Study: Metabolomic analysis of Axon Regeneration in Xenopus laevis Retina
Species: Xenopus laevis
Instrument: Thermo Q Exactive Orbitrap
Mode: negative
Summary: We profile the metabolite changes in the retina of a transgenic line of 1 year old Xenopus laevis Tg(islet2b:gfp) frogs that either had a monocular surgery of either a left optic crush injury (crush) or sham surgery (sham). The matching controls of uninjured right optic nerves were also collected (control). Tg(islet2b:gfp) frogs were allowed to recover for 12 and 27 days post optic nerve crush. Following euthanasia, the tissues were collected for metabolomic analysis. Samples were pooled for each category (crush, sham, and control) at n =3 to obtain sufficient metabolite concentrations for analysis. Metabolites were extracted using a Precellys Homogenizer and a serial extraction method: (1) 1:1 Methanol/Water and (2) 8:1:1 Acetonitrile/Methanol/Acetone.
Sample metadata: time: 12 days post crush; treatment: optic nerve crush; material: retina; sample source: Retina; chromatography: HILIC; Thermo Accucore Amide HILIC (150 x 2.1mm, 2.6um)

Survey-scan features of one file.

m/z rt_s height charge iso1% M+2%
230.7660 56 3.2e4 - - -
102.9556 56 3.0e4 - - -
129.9747 56 2.8e4 - - -
190.9998 56 2.8e4 - - -
234.7613 56 2.6e4 - - -
126.8799 56 2.4e4 - - -
91.0039 56 2.3e4 - - -
146.9376 56 2.2e4 - - -
182.8960 56 2.0e4 - - -
255.8221 56 2.0e4 - - -
135.9699 56 1.9e4 - - -
316.9479 56 1.8e4 - - -
258.9160 56 1.8e4 - - -
142.8957 56 1.7e4 - - -
183.8476 56 1.7e4 - - -
197.8024 56 1.5e4 - - -
128.8770 56 1.5e4 - - -
336.8589 56 1.5e4 - - -
235.9259 56 1.4e4 - - -
196.9464 56 1.3e4 - - -
179.9020 56 1.3e4 - - -
384.9355 56 1.3e4 - - -
82.9528 56 1.3e4 - - -
231.9314 56 1.2e4 - - -
264.9345 56 1.1e4 - - -
203.8439 56 1.1e4 - - -
152.9245 56 1.1e4 - - -
188.9325 56 1.0e4 - - -
222.8110 56 9.6e3 - - -
169.8731 56 9.3e3 - - -
339.2000 56 8.8e3 - - -
112.9820 56 8.4e3 - - -
168.8747 56 7.8e3 - - -
488.0747 56 7.4e3 1 31 -
171.8703 56 7.2e3 - - -
159.8443 56 7.2e3 - - -
335.8621 56 7.2e3 - - -
248.8870 56 7.2e3 - - -
326.8302 56 7.1e3 - - -
236.7587 56 6.8e3 - - -
325.8331 56 6.7e3 - - -
249.8079 56 6.6e3 - - -
197.8892 56 6.4e3 - - -
215.8680 56 6.4e3 - - -
452.9230 56 6.4e3 - - -
185.8447 56 6.2e3 - - -
108.9344 56 6.1e3 - - -
217.8652 56 6.0e3 - - -
332.9221 56 6.0e3 - - -
259.8162 56 6.0e3 - - -
238.9314 56 5.9e3 - - -
211.8303 56 5.9e3 - - -
194.9237 56 5.7e3 - - -
87.0022 56 5.4e3 - - -
298.7406 56 5.3e3 - - -
225.8970 56 5.2e3 - - -
316.8011 56 5.1e3 - - -
161.8490 56 4.9e3 - - -
328.8268 56 4.8e3 - - -
179.8411 56 4.8e3 - - -
119.9458 56 4.8e3 - - -
141.8670 56 4.7e3 - - -
204.7910 56 4.7e3 - - -
178.9036 56 4.7e3 - - -
206.7887 56 4.4e3 - - -
308.7695 56 4.0e3 - - -
250.8840 56 3.9e3 - - -
306.7725 56 3.8e3 - - -
318.7982 56 3.8e3 - - -
167.9003 56 3.6e3 - - -
145.9407 56 3.5e3 - - -
231.0707 56 3.5e3 - - -
322.7020 56 3.4e3 - - -
245.9472 56 3.4e3 - - -
326.9034 56 2.9e3 - - -
208.7860 56 2.8e3 - - -
315.8043 56 2.7e3 - - -
199.8110 56 2.7e3 - - -
150.0022 56 2.6e3 - - -
247.8097 57 1.3e4 - - -
199.8093 57 5.6e3 - - -
324.6998 57 5.2e3 - - -
215.0729 57 3.9e3 - - -
326.6974 57 3.1e3 - - -
199.7993 59 5.0e3 - - -
190.9278 62 4.0e4 - - -
157.8714 62 3.4e4 - - -
87.7122 63 2.8e3 - - -
112.9818 65 4.0e3 - - -
196.8107 66 2.8e4 - - -
190.9998 66 2.5e4 - - -
198.0402 68 2.9e3 - - -
92.0058 69 5.6e4 - - -
139.0009 69 5.5e4 - - -
196.8108 69 4.9e4 - - -
166.8323 69 4.5e4 - - -
172.8671 69 4.5e4 - - -
138.8591 69 4.4e4 - - -
248.9604 69 4.1e4 - - -
180.8989 69 4.0e4 - - -
82.9706 69 3.7e4 - - -
190.9998 69 3.4e4 - - -
255.8220 69 3.1e4 - - -
257.8192 69 3.1e4 - - -
128.9585 69 2.5e4 - - -
183.8477 69 2.0e4 - - -
189.9309 69 2.0e4 - - -
195.8055 69 1.7e4 - - -
135.9699 69 1.6e4 - - -
316.9480 69 1.6e4 - - -
258.9159 69 1.6e4 - - -
102.9556 69 1.5e4 - - -
187.0413 69 1.5e4 - - -
126.9039 69 1.4e4 - - -
195.8156 69 1.3e4 - - -
185.8447 69 1.3e4 - - -
182.8960 69 1.3e4 - - -
316.7391 69 1.3e4 - - -
126.8799 69 1.3e4 - - -
138.0045 69 1.3e4 - - -
259.8163 69 1.2e4 - - -
105.9592 69 1.2e4 - - -
248.8870 69 1.1e4 - - -
264.9345 69 9.8e3 - - -
179.9020 69 9.2e3 - - -
188.9325 69 8.8e3 - - -
235.9259 69 8.5e3 - - -
384.9356 69 8.5e3 - - -
196.9464 69 7.9e3 - - -
199.7994 69 7.6e3 - - -
128.8770 69 7.5e3 - - -
231.9314 69 7.5e3 - - -
169.8731 69 6.8e3 - - -
152.9246 69 6.4e3 - - -
206.7888 69 6.4e3 - - -
159.8443 69 6.4e3 - - -
318.7373 69 6.1e3 - - -
163.8461 69 5.7e3 - - -
326.8300 69 5.5e3 - - -
161.8490 69 5.5e3 - - -
252.7776 69 4.0e3 - - -
168.8747 69 4.0e3 - - -
288.0880 69 3.8e3 - - -
156.9956 69 3.8e3 - - -
157.8622 69 3.8e3 - - -
84.9499 69 3.7e3 - - -
195.8023 69 3.6e3 - - -
316.8745 69 3.3e3 - - -
100.9036 69 3.1e3 - - -
247.8905 69 3.0e3 - - -
326.9033 69 3.0e3 - - -
194.9237 69 2.9e3 - - -
342.1195 69 2.8e3 - - -
296.7436 69 2.8e3 - - -
182.8993 69 2.6e3 - - -
164.0040 70 4.0e4 1 5 -
228.7984 70 2.2e4 - - -
146.9376 70 1.7e4 - - -
247.8097 70 1.3e4 - - -
123.9009 70 8.6e3 - - -
490.0717 70 5.5e3 - - -
171.8703 70 4.7e3 - - -
238.9315 70 4.2e3 - - -
332.0909 70 3.5e3 - - -
168.8355 70 3.1e3 - - -
134.8676 70 3.1e3 - - -
87.7171 70 2.8e3 - - -
208.7861 70 2.5e3 - - -
87.7156 70 2.5e3 - - -
241.8987 72 4.1e4 - - -
216.8766 72 2.1e4 - - -
243.8992 72 8.4e3 - - -
249.8486 72 5.1e3 - - -
212.8841 72 4.8e3 - - -
196.8108 76 4.2e4 - - -
80.9735 76 4.1e4 - - -
112.9874 76 6.5e3 - - -
199.8098 76 5.6e3 - - -
181.8600 76 2.6e3 - - -
178.8797 77 5.3e4 - - -
138.8591 77 5.2e4 - - -
173.0905 77 4.8e4 - - -
159.8685 77 4.5e4 - - -
185.8650 77 4.5e4 - - -
164.0039 77 4.4e4 - - -
190.9998 77 3.9e4 - - -
180.8989 77 3.1e4 - - -
180.8779 77 2.9e4 - - -
180.9723 77 2.8e4 - - -
248.9603 77 2.7e4 - - -
146.9376 77 1.9e4 - - -
138.0045 77 1.8e4 - - -
112.9823 77 1.8e4 1 12 -
172.8671 77 1.8e4 - - -
135.9699 77 1.8e4 - - -
105.9592 77 1.7e4 - - -
315.7341 77 1.5e4 - - -
247.8097 77 1.5e4 - - -
183.8476 77 1.4e4 - - -
195.8055 77 1.4e4 - - -
